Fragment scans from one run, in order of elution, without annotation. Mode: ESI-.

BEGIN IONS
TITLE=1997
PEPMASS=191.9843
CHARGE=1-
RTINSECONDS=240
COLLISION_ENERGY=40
59.0140 999
91.9318 29
107.9266 55
END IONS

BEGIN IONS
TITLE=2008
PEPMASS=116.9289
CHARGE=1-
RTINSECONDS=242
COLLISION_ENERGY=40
99.9261 341
100.9262 18
116.9289 999
END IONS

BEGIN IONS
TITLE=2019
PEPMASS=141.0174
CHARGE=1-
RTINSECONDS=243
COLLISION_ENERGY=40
59.0140 999
65.7033 118
70.4638 107
101.1357 110
END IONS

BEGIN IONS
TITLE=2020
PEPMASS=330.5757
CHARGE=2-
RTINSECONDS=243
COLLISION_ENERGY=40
52.7391 332
54.8836 273
64.0284 302
74.3550 332
78.9592 999
80.2364 284
110.8949 295
120.7461 320
130.2130 314
181.3927 331
193.7690 283
389.0609 403
END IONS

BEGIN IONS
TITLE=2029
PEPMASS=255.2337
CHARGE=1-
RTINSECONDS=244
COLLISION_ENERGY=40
255.1457 7
255.1697 8
255.2337 999
255.3106 9
END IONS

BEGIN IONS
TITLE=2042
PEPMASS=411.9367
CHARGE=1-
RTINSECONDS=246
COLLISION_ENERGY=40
59.0141 999
99.9265 153
216.9215 133
234.9760 159
235.9739 622
276.9684 133
END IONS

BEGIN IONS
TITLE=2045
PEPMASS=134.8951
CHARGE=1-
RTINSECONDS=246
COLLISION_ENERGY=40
72.0440 8
99.9259 52
101.1377 11
107.0505 10
134.8951 999
END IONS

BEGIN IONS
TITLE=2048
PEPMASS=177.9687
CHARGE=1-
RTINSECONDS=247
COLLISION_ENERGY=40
59.0140 999
90.9240 30
91.9319 27
151.9534 21
END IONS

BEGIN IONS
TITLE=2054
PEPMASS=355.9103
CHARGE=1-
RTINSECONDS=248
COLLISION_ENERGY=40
59.0140 934
76.0055 458
78.0068 515
89.9253 542
177.9694 713
218.1164 530
302.2818 999
319.3813 505
END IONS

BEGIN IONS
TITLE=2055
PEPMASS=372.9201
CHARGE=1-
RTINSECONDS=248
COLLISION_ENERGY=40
59.0142 999
115.9209 258
119.9762 181
193.9625 208
225.0927 163
236.9732 268
243.0628 192
362.0877 199
END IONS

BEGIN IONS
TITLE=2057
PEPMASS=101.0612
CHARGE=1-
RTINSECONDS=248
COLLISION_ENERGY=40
57.0348 46
101.0611 999
END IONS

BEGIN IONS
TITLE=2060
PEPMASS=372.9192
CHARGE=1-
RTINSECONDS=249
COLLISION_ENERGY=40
59.0140 999
99.1275 211
100.9257 185
172.9596 166
224.0437 192
286.1520 184
302.2736 164
END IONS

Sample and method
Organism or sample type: Mus musculus
Acquired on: Thermo Q Exactive HF hybrid Orbitrap
This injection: material: anterior cingulate cortex; genotype: wild type; strain: C57 (wild-type control for Shank3b); sample source: Anterior Cingulate Cortex; chromatography: Reversed phase; Thermo Hypersil GOLD aQ (100 x 2.1mm,1.9um); treatment: WT
Dataset: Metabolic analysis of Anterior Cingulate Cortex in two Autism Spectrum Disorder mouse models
